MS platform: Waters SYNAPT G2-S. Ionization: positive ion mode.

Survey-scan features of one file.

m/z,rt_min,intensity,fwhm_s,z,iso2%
399.125,3.09,2.5e4,17,1,-
369.151,3.09,1.7e4,17,-,-
227.125,3.09,9.6e3,17,-,-
355.172,3.09,9.0e3,17,-,-
372.237,3.09,8.9e3,28,-,-
483.146,3.09,8.2e3,37,-,-
255.120,3.09,8.0e3,20,-,-
261.071,3.09,6.2e3,42,-,-
295.114,3.09,5.2e3,54,-,-
316.211,3.15,6.4e4,17,-,-
223.094,3.15,2.1e4,20,1,-
211.131,3.15,1.6e4,17,-,-
467.150,3.15,1.1e4,17,-,-
151.075,3.15,1.1e4,17,-,-
120.081,3.15,9.4e3,17,-,-
209.078,3.15,9.3e3,20,-,-
123.080,3.15,8.6e3,17,-,-
455.187,3.15,6.8e3,57,1,-
229.120,3.15,6.8e3,28,-,-
469.166,3.15,6.5e3,21,1,-
311.182,3.15,5.6e3,13,-,-
388.232,3.15,4.8e3,20,-,-
298.165,3.23,2.1e4,32,-,-
241.104,3.23,1.8e4,17,-,-
311.145,3.23,1.5e4,66,-,-
345.151,3.23,1.1e4,21,-,-
135.117,3.23,6.1e3,17,-,-
291.130,3.28,3.0e4,13,-,-
269.149,3.28,1.4e4,13,-,-
107.049,3.28,1.3e4,17,-,-
191.070,3.28,8.2e3,20,-,-
339.177,3.28,4.7e3,45,-,-
151.039,3.28,4.5e3,28,-,-
463.155,3.36,2.2e4,15,-,-
188.070,3.36,7.2e3,25,-,-
247.132,3.36,7.1e3,15,1,-
241.141,3.36,4.5e3,17,-,-
284.185,3.42,7.9e4,12,-,-
473.196,3.42,3.7e4,17,1,-
483.145,3.42,3.3e4,20,-,-
272.185,3.42,3.1e4,20,-,-
287.146,3.42,1.6e4,20,-,-
327.104,3.42,1.3e4,28,-,-
431.188,3.42,5.8e3,17,-,-
199.021,3.42,4.6e3,37,-,-
385.145,3.48,6.0e4,15,1,-
225.109,3.48,5.3e4,17,1,-
328.211,3.48,3.6e4,15,1,-
462.231,3.48,1.2e4,24,1,-
209.115,3.48,1.0e4,32,1,-
332.242,3.48,8.4e3,15,1,-
247.092,3.48,5.5e3,20,-,-
401.115,3.48,4.6e3,35,-,-
346.221,3.56,2.1e5,12,1,-
253.104,3.56,4.8e4,17,1,-
221.078,3.56,4.7e4,17,-,-
181.086,3.56,3.6e4,17,-,-
309.130,3.56,3.2e4,17,1,-
311.146,3.56,2.5e4,17,1,-
135.080,3.56,2.1e4,17,-,-
316.211,3.56,1.5e4,25,1,-
177.164,3.56,1.1e4,17,-,-
163.075,3.56,8.0e3,17,-,-
337.161,3.56,7.9e3,85,1,-
313.162,3.56,5.8e3,17,-,-
129.067,3.56,4.9e3,33,-,-
265.142,3.56,4.5e3,17,-,-
219.062,3.56,4.5e3,25,-,-
298.164,3.62,2.9e4,21,-,-
223.094,3.62,1.8e4,17,-,-
151.075,3.62,6.7e3,21,-,-
209.079,3.62,5.5e3,25,-,-
354.157,3.62,5.1e3,28,-,-
284.185,3.70,6.3e4,17,-,-
405.114,3.70,7.6e3,28,-,-
151.039,3.70,6.5e3,17,-,-
271.151,3.70,5.6e3,17,-,-
115.054,3.70,5.0e3,17,-,-
272.185,3.76,3.2e4,13,-,-
305.135,3.76,5.0e3,28,1,-
483.145,3.84,4.5e4,15,1,-
302.195,3.84,2.7e4,12,1,-
358.222,3.84,1.5e4,20,-,-
255.120,3.84,8.0e3,15,-,-
497.125,3.84,6.7e3,20,-,-
401.141,3.84,6.2e3,20,1,-
130.065,3.84,4.6e3,37,-,-
499.117,3.84,4.6e3,24,-,-
481.129,3.90,2.5e4,12,-,-
383.130,3.90,2.2e4,17,1,-
385.146,3.90,1.9e4,17,-,-
269.136,3.90,1.1e4,20,-,-
387.161,3.90,9.9e3,17,-,-
165.054,3.90,9.1e3,17,-,-
313.162,3.90,7.5e3,32,-,-
355.171,3.90,6.3e3,17,-,-
305.099,3.90,6.1e3,25,-,-
379.099,3.90,5.2e3,12,-,-
449.140,3.95,2.6e5,15,-,-
233.117,3.95,6.2e4,15,-,-
